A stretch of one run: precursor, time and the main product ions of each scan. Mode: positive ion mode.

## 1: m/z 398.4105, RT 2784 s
mass = 380.3934 356.3800 381.2982 299.1282 338.3680 368.3683 370.3479 324.3910 199.0795 352.4165 366.3813 342.3462 363.4066 339.3915
Int. = 100 39 18 18 17 14 12 6 5 4 4 3 3 3

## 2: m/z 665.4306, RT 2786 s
mass = 541.4776 647.4211 591.3588 535.2956 540.4745 497.2435 553.3054 146.9815 419.3987 533.4664 149.0591 479.2329 184.0728 433.4141
Int. = 100 82 74 46 39 33 31 30 26 20 19 12 11 9

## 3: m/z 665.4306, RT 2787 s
mass = 647.4864 609.4244 591.4521 540.5647 541.5462 648.2858 553.3672
Int. = 100 38 12 6 5 5 3

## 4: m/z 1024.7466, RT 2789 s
mass = 283.2624 227.1999 255.2310 111.0438 99.0437 155.0698 309.2778 133.0855 125.0593
Int. = 100 99 91 4 3 3 2 2 1

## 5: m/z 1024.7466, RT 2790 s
mass = 283.2273 255.1743 227.1466 1007.8364 255.8348 543.4813 1006.6724 309.2587 487.4144 327.2613 387.3332 284.1682 515.3339 631.4767
Int. = 100 56 38 16 4 3 3 2 2 2 2 2 2 1

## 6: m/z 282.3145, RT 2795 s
mass = 265.2327 247.2379 264.1949 240.2938 222.2376 212.1172 184.1634 223.2574 246.1582 169.1573 111.1376 177.0822 236.1313 254.2418
Int. = 100 57 26 8 8 7 6 4 4 3 3 3 3 3

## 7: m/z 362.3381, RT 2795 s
mass = 362.3375 344.3282 109.1011 95.0853 123.0805 123.1158 344.2546 124.1202 214.9689 123.9807
Int. = 100 9 7 7 5 4 3 3 2 2

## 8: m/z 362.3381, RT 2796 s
mass = 345.2681 344.3837 302.2076 327.1435 97.1357 250.3156 242.2085 306.3752 299.3340 346.2742 270.2564 111.0728 99.1140 232.2477
Int. = 100 90 33 27 16 16 16 12 12 11 11 11 11 10

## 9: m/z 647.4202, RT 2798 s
mass = 591.4250 535.3721 479.2907 629.6365 423.2762 536.3522 480.2684 592.4037 630.5201 549.5624 587.6000 628.8834
Int. = 100 92 78 21 21 13 11 8 8 6 5 5

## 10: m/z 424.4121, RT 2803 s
mass = 407.3793 406.4131 368.3385 392.4254 338.4111 268.3377 312.3770 396.4576 378.4566 382.4730 364.4180 367.3541 369.2166 282.2814
Int. = 100 90 36 25 18 12 11 11 7 7 6 6 6 6

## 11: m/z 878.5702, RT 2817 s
mass = 791.6835 860.5955 861.7177 728.6160 846.7753 679.5507 612.6602 819.7966 623.5879 792.6271 726.7156 833.9067 847.9999 819.0543
Int. = 100 41 32 27 23 21 18 17 16 16 14 13 12 12

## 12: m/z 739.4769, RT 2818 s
mass = 680.5000 184.0275 556.5085 184.9619 721.6316 679.4602 598.5588 681.4562 683.4907 720.8409 503.3936 722.6483 255.2667 608.7466
Int. = 100 49 11 6 5 4 3 3 3 3 2 2 2 2

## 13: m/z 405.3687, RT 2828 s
mass = 293.2289 387.3218 294.2351 347.3008 251.1997 388.2964 369.3343 377.4623 149.0511 275.2437 247.1052
Int. = 100 14 2 2 2 1 1 1 1 1 1

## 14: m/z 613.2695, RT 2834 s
mass = 596.2108 239.1560 339.9902 594.9224 327.2396 358.1332 357.0295 356.1853 596.8802 341.2794 221.2735 355.1450 593.7615
Int. = 100 45 29 6 5 4 3 2 2 1 1 1 1

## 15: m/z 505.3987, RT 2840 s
mass = 487.5174 469.5291 460.3879 459.5594 449.5078 447.4839 488.5028 445.4492 475.4776 497.1048 221.1266 489.1145 269.3394 433.6719
Int. = 100 19 10 10 10 9 7 5 4 4 4 4 3 3

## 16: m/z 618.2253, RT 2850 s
mass = 600.6063 599.7285 601.5135 520.7469 558.5334 544.7220 582.5283 560.4608 609.6614 556.6061 559.5544 557.7362 581.5924 586.6271
Int. = 100 58 22 15 13 12 11 10 9 9 9 8 8 8

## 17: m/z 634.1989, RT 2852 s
mass = 617.4949 616.5792 615.6758 573.5399 531.7826 574.5841 532.8356 451.0971 577.5543 575.6132 184.0470 546.5978 552.9582 352.3812
Int. = 100 58 24 9 9 8 8 7 6 5 5 5 4 4

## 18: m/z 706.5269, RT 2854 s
mass = 184.0727 185.0764 186.0771 124.9995
Int. = 100 24 11 2

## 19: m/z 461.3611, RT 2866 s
mass = 289.1374 141.0676 303.1745 307.1918 155.0734 321.2365 99.0835 85.0800 443.4731 83.1128 148.9730 113.1511 167.0284 141.8364
Int. = 100 74 64 59 51 49 42 34 9 9 8 5 4 2

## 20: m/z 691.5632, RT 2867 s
mass = 184.0728 185.0765 186.0771 124.9995 567.4360
Int. = 100 26 12 1 1

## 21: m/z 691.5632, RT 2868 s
mass = 184.0396 185.0060 673.6282 186.0113 672.6702 567.5063
Int. = 100 31 18 12 4 2

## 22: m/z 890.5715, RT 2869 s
mass = 624.5507 858.7732 623.5745 872.6724 267.0236 818.7921 803.7240 873.7841 827.5922 625.5606 630.5739 705.6500 831.6246 547.4100
Int. = 100 50 25 21 7 6 5 5 4 4 4 4 4 4

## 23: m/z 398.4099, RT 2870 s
mass = 380.3885 370.4158 299.1666 381.3344 368.3890 366.4354 126.9539 371.4120 342.4001 354.4172 324.3961 109.0916 300.3396 328.2834
Int. = 100 86 23 18 15 14 10 8 7 6 6 6 5 5

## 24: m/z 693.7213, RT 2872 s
mass = 184.0728 185.0766 354.3718 186.0772 340.3562 124.9995 187.0806 146.9814
Int. = 100 18 13 6 3 2 1 1

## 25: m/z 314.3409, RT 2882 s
mass = 296.3683 257.1179
Int. = 100 1

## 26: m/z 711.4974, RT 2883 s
mass = 528.4737 652.4655 146.9813 506.4911 488.4818 580.6385 264.2677 184.0731
Int. = 100 48 15 3 2 2 1 1

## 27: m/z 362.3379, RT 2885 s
mass = 344.2588 345.2488 306.1042 302.2982 137.1742 123.1492 235.0317 270.3384 97.1230 327.2837 151.1950 326.2878 320.3641 307.2068
Int. = 100 90 17 17 13 13 12 11 9 9 8 8 8 7

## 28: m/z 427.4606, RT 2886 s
mass = 315.1717 269.1451 409.3764 185.0329 410.4169 287.1891 297.3117 203.1111 128.9760 381.3579 371.2765 367.3344 392.4207 111.0562
Int. = 100 95 55 54 34 25 23 17 17 10 8 7 5 4

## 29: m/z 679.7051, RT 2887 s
mass = 184.0727 340.3561 185.0763 124.9992 567.3271 186.0771
Int. = 100 85 17 2 2 1

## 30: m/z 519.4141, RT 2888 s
mass = 501.4956 502.5014 461.3762 487.5091 500.6833 463.3278 459.4153 503.2009 483.5828 473.5659 123.1422 393.3877 419.4450 474.5242
Int. = 100 13 12 11 10 8 7 6 6 6 5 5 4 4

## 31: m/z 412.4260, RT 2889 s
mass = 394.4030 301.1401 189.0150 352.3887 310.3094 90.0545 171.0044 382.4012 109.1009 90.0909 356.3882 95.0854 123.1166 192.1458
Int. = 100 59 16 10 9 8 8 6 5 5 4 4 4 3

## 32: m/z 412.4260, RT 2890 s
mass = 394.4730 395.4043 301.0077 377.4109 352.3877 384.4424 338.3199 353.4170 370.2738 380.4682 325.3527 313.3836 367.3897 298.3335
Int. = 100 31 17 9 8 4 2 2 2 2 2 2 2 1

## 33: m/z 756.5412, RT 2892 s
mass = 184.0452 185.0031 185.9991 697.5795 615.6232 738.6809 208.0313 698.6750 669.5172 696.6245 573.7268 549.5947 571.6368 739.6306
Int. = 100 28 11 8 6 5 2 2 2 2 1 1 1 1

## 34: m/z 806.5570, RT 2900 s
mass = 184.0014 184.9892 665.6631 788.6509 186.0388 747.5393 719.6420 621.6052 789.6934 746.6473 552.4099 623.6238 760.7640 721.5336
Int. = 100 29 15 9 8 6 6 5 4 3 2 1 1 1

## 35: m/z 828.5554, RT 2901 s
mass = 769.5762 768.6785 184.0280 743.6561 810.9025 645.6027 741.5347 727.6213 770.4971 476.4384 644.6257 574.4584 643.7777 687.5155
Int. = 100 33 27 26 24 20 14 8 7 5 5 5 5 5

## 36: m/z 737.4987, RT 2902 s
mass = 184.0725 596.4727 185.0765 737.5081 171.1378 311.2928 309.2750 95.0850 269.2540 227.2005 602.6645 124.9999 248.2929 228.2045
Int. = 100 20 13 7 6 5 4 4 3 3 2 2 2 2

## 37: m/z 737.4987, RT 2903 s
mass = 596.5679 719.6875 184.0512 595.5713 552.6419 678.5931 679.5978 311.3124 597.4541 312.3570 661.6058 677.6046 184.9853 609.8104
Int. = 100 11 11 10 7 5 4 4 3 3 2 2 2 2

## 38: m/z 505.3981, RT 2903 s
mass = 487.5929 449.4659 447.5221 496.9602 281.1598 445.4710 486.7394 448.5404 488.4706 283.3208 473.6610 429.3932 165.0747 469.5541
Int. = 100 33 16 16 9 9 9 9 8 7 7 5 5 5

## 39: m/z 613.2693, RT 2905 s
mass = 596.1144 327.2664 239.1759 358.1065 357.0649 339.9769 356.1002 594.7454 269.1851 355.0964 203.1271 557.3810 328.1031 221.2602
Int. = 100 92 35 19 19 18 15 8 8 6 4 3 3 2

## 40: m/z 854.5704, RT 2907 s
mass = 767.5575 184.0163 837.7008 769.6018 836.7371 795.6647 753.6621 796.7593 283.2392 794.7738 768.5984 669.6737 580.4488 287.0524
Int. = 100 64 29 21 17 14 14 5 5 5 4 4 3 3

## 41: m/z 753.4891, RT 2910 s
mass = 570.4557 146.9813 694.4478 548.4736 184.0726 569.4515 547.4704 693.4411 147.9846 440.2230 439.2207 237.2192 185.0760
Int. = 100 95 55 40 17 17 6 6 5 2 2 1 1

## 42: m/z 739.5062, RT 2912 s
mass = 680.5278 184.0441 679.6115 598.5856 721.7057 608.8489 720.8781 678.9491 681.6670 556.5712 624.4678 555.6091 663.7512 722.5902
Int. = 100 37 37 30 15 11 7 7 6 5 5 4 4 4

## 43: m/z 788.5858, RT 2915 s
mass = 603.6208 184.0194 730.6295 729.5181 770.5721 602.7078 647.6482 771.6913 601.6406 728.5758 184.8907 605.5465 744.6150 676.5938
Int. = 100 52 24 15 14 13 12 9 8 4 4 3 3 2

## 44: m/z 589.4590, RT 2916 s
mass = 571.5515 531.4924 339.3253 570.6459 529.5079 515.4529 251.1877 572.5801 533.2671 265.2756 553.6052 501.5261 557.5992 313.2102
Int. = 100 48 25 17 15 14 13 13 12 11 11 11 9 8

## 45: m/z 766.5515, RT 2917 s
mass = 707.5299 184.0779 749.6741 625.6140 679.5023 372.3844 748.7151 706.5122 708.6213 583.5137 355.3858 747.9767 623.6451 730.8716
Int. = 100 93 62 42 42 28 26 18 15 8 7 7 7 6

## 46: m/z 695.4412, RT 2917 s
mass = 184.0727 363.1706 419.2330 221.1528 185.0765 186.0772 227.1999 256.2345 639.3776 255.2310 228.2032 583.3157 257.2372 475.2966
Int. = 100 55 45 36 32 23 20 19 19 19 18 13 11 10

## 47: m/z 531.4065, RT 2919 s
mass = 345.2056 513.4830 273.1622 291.1760 111.0735 475.3130 345.8839 512.5674 167.2080 185.1200 363.2282 125.0979 273.8218 419.3100
Int. = 100 58 41 32 7 6 5 5 4 4 2 2 2 2

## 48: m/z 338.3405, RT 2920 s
mass = 338.3400 321.3101 320.3159 303.2819 268.3367 278.1919 97.1270 282.1004 322.0049 240.2082 226.1731 212.2096 263.7421 151.1193
Int. = 100 41 21 20 4 2 2 2 2 2 2 2 2 1

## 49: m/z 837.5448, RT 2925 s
mass = 184.0728 569.4519 693.4443 146.9813 752.5178 227.1998 547.4722 228.2032 654.6130 207.9973 185.0768 652.5334 778.6057 654.3729
Int. = 100 80 68 66 41 39 28 20 19 14 10 10 9 6

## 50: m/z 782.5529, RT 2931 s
mass = 184.0535 723.6176 185.0237 641.6885 695.5508 186.0316 599.5880 597.6528 764.7141 575.6249 724.7073 765.6716 207.9966 647.5624
Int. = 100 29 24 10 9 8 6 5 4 4 3 3 3 3

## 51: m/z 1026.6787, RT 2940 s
mass = 227.1999 255.2309 283.2618 228.2029 133.0858 256.2342 199.1684 184.0731 342.2426 963.4760 400.9831 269.7548 250.8552 895.3368
Int. = 100 57 20 17 15 13 13 7 7 6 5 5 5 5

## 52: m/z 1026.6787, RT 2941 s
mass = 1008.7206 1009.7106 227.1546 255.2137 910.8192 413.1824 966.6257 522.6068 898.6909 520.5900 402.2767 994.8635 521.6399 991.3724
Int. = 100 34 33 21 9 9 9 9 8 8 8 8 7 7

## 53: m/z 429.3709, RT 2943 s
mass = 201.0954 341.0359 411.3788 165.0326 318.8914 173.0525 219.1237 401.3751 163.0991 243.2039 205.1216 412.3132 187.0876 359.1364
Int. = 100 30 22 18 17 16 11 7 4 4 4 4 3 3

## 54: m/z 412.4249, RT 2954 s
mass = 394.4478 395.4242 301.2175 367.4441 370.4050 368.3718
Int. = 100 8 6 2 1 1

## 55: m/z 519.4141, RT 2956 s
mass = 501.3936 355.2895 487.5000 502.4020 461.4306 463.3902 483.5547 432.4188 459.4568 354.3401 281.0398 443.3199 473.5403 485.4653
Int. = 100 13 12 11 10 10 8 7 7 6 6 5 4 4

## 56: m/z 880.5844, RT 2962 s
mass = 183.9947 862.8541 625.6132 793.6273 863.7927 287.0456 822.8333 611.4822 283.3133 309.3200 550.5077 820.7786 821.7355 827.4657
Int. = 100 21 6 6 5 4 4 4 3 3 2 2 2 2

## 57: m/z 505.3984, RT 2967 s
mass = 487.4517 488.3878 469.5540 449.5138 496.9614 445.4655 447.4899 473.5151 403.4613 460.4821 497.8856 431.4592 435.7468 461.5539
Int. = 100 16 10 9 9 9 8 8 7 7 6 6 5 4

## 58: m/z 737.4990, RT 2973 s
mass = 184.0727 554.4901 639.4396 678.4811 185.0772 605.3679 661.4359 552.5096 647.4102 549.3062 327.1695 146.9823 186.0772 725.2903
Int. = 100 72 34 31 17 16 15 10 9 8 8 8 7 5

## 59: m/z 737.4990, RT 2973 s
mass = 552.5956 679.5270 678.5967 596.5977 639.5463 719.6639 551.5804 677.6771 184.0214 185.1061 720.6771 647.4900 691.6597 681.5854
Int. = 100 90 72 24 22 21 13 9 9 7 7 7 7 5

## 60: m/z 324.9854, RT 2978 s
mass = 307.2249 289.3334 269.2098 306.3684 267.1543 213.1508 225.2037 236.9968 282.2652 183.1084 138.8260 254.2969 261.2230 195.2103
Int. = 100 23 23 19 15 13 13 11 10 8 7 7 6 6

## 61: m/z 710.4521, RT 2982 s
mass = 184.0727 569.4518 164.0075 311.2939 547.4691 185.0762 120.9657 312.2961 309.2766 186.0776 264.2668 323.2585 324.2616 283.2602
Int. = 100 26 26 26 23 17 16 13 12 7 7 7 7 7

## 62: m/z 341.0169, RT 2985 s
mass = 341.0169 324.9860
Int. = 100 19

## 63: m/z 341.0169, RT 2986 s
mass = 325.0000 323.2660 285.3304 325.9052 322.3595 281.2637 295.2996 267.2648 109.0420 283.1725 305.2021 312.3722 125.1050 228.1516
Int. = 100 37 19 18 16 12 7 7 6 4 4 4 4 4

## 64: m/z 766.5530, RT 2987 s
mass = 679.5077 625.6023 749.6265 579.6809 183.9689 581.6177 748.8723 647.4918 720.6241 580.7350 707.5731 708.7729 748.1132 578.6536
Int. = 100 72 34 15 14 14 13 10 6 6 5 4 4 3

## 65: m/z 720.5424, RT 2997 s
mass = 184.0727 185.0763 186.0770 124.9992
Int. = 100 24 10 2

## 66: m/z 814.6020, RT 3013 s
mass = 283.2412 629.6830 796.7172 673.6221 627.6734 814.5935 184.0253 756.6222 628.6426 755.0881 283.8906 755.7003 797.7251 782.7554
Int. = 100 76 33 29 22 20 16 12 10 8 7 6 5 5

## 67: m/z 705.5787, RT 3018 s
mass = 184.0728 185.0765 186.0772 124.9995 104.1068
Int. = 100 26 11 3 1

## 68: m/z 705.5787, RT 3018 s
mass = 184.0357 185.0398 687.6877 186.0387 686.5662
Int. = 100 29 14 11 6

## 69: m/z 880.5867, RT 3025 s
mass = 184.0291 862.8025 625.5901 821.7198 822.8004 614.6895 848.9061 768.8245 820.6587 583.5673 697.6414 613.7158 763.6724 863.8033
Int. = 100 40 40 35 20 14 13 13 9 7 7 7 6 6

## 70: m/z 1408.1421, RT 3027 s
mass = 704.6775 887.7472 703.6791 705.6659 888.7289 886.7277 686.6676 718.7673 717.7733 685.6432 687.7397 367.2936 719.7347 1390.1133
Int. = 100 67 65 47 42 34 4 4 2 2 2 2 1 1

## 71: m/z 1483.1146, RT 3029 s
mass = 963.6945 780.6520 703.6890 794.6667 781.5891 717.7869 964.4908 883.8523 1424.1914 904.7568 685.6982 704.7045
Int. = 100 90 53 9 3 2 2 2 2 1 1 1

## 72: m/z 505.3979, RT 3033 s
mass = 487.4983 475.5512 488.5170 473.6696 497.1796 447.3110 469.3731 283.1075 379.3004 460.8577 455.0428 281.1983 458.9239 429.4537
Int. = 100 52 14 13 13 11 8 5 5 4 4 4 3 3

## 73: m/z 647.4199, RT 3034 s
mass = 591.3585 647.4213 535.2961 479.2338
Int. = 100 86 55 7

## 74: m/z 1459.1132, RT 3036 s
mass = 939.6937 756.6413 703.6683 770.6683 717.7820 940.8076 880.7135 704.6744 685.7482 886.9155 757.5979 1400.3081
Int. = 100 86 51 8 2 2 2 2 2 1 1 1

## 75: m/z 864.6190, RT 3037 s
mass = 846.7279 679.7585 806.6335 522.6331 521.6689 733.7444 847.7504 540.4083 845.7795 520.6080 848.9841 309.3278 479.4742 684.6959
Int. = 100 48 31 17 14 10 8 8 6 5 5 4 4 4

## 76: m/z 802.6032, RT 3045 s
mass = 619.4672 184.0727 146.9812 193.0366 743.4604 597.4854 444.2172 313.2721 445.2199 683.4488 487.2202 441.2343 124.9994 653.4407
Int. = 100 62 55 20 17 15 6 6 4 3 3 2 2 2

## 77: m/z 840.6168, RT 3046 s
mass = 184.0726 309.2777 657.4818 227.1993 146.9808 655.5538 233.0673 185.0762 781.4716 635.4924 543.0379 133.0864 124.9990 255.7155
Int. = 100 21 17 9 8 5 4 3 3 2 2 2 1 1

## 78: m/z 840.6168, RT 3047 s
mass = 655.6257 781.5529 654.6477 309.2952 653.7186 822.8328 627.6695 699.6420 782.7089 657.5731 184.0868 823.7704 455.4287 233.1781
Int. = 100 54 20 15 13 11 10 7 7 7 6 5 5 4

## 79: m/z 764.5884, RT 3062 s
mass = 624.5839 183.9973 707.6011 580.5870 578.5615 623.5156 579.7300 747.7229 184.9856 603.5947 706.6317 722.1647 604.6465 667.5847
Int. = 100 24 18 15 7 6 5 4 4 4 2 2 2 2

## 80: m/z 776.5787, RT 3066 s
mass = 184.0912 591.6212 635.5780 758.7217 577.6030 718.7153 733.5854 512.4626 504.4811
Int. = 100 18 11 4 3 2 2 2 2

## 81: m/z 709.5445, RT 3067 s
mass = 184.0502 184.9771 186.0079 186.9809
Int. = 100 37 19 1

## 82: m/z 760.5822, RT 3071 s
mass = 184.0180 619.5565 717.5261 575.5851 184.9359 186.0120 742.7841 505.2138 504.4146 281.0956 496.3981
Int. = 100 15 13 13 6 3 3 1 1 1 1

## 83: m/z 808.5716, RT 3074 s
mass = 184.0343 185.0123 283.2203 227.1629 186.0018 255.2319 623.6718 723.6554 650.6431 284.1229 790.8228 749.6180
Int. = 100 25 21 12 8 5 1 1 1 1 1 1

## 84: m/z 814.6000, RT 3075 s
mass = 629.6101 673.5819 628.7255 627.6174 184.0105 729.6227 796.6970 755.5516 716.7118 630.5964 674.6359 756.5540 341.3347
Int. = 100 62 21 10 5 5 3 3 3 3 2 1 1

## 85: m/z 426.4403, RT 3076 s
mass = 408.4185 396.4183 366.3726 398.4349 310.3070 392.4238 100.0754 354.3744 109.1013 142.1219 296.3306 123.1167 114.0553 111.1169
Int. = 100 11 7 4 3 3 3 3 2 2 2 2 2 2

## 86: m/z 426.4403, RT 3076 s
mass = 408.4889 409.3781 396.4841 370.4055 366.4282 380.4011 272.3258 382.4485 373.4416 142.1169 390.4796 269.1653 394.4081 410.0871
Int. = 100 22 6 5 4 2 2 2 1 1 1 1 1 1

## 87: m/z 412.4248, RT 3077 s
mass = 394.3981 395.3769 300.3322 340.4195 301.2412 366.3779 370.3822 377.3896 351.3431 270.3058 354.4095 325.2342 396.4653 342.3960
Int. = 100 86 52 35 25 21 13 9 8 6 5 5 5 4

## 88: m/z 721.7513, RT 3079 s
mass = 184.0727 185.0764 186.0772 124.9993 198.0882 104.1069 187.0800
Int. = 100 25 16 5 3 1 1

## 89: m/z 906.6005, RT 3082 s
mass = 640.6539 651.7165 720.5808 874.5911 888.7294 184.1161 364.3031 429.0965 889.6902 639.6774 848.6938 897.6614 721.6791 357.3082
Int. = 100 77 72 69 60 39 33 24 21 20 18 17 15 13

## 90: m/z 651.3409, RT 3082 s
mass = 634.2321 295.2606 322.0067 632.7007 277.2855 594.4789 595.4254 341.3298 591.5522 593.5090 634.9390 296.0767 137.1256 371.0331
Int. = 100 78 37 9 9 7 7 4 3 3 2 2 1 1

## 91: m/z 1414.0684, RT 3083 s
mass = 707.6266 706.6316 708.6222 721.6205 720.6318 890.7090 722.6934 1355.1698 1354.0708 889.7836 891.7114 792.7482 791.8030
Int. = 100 76 35 14 10 6 6 4 3 3 2 1 1

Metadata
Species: Homo sapiens
Acquired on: LTQ Orbitrap Velos
Time: 24 h
Method: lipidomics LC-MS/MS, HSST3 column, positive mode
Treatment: mock infection (control)
Material: primary lung fibroblasts
Data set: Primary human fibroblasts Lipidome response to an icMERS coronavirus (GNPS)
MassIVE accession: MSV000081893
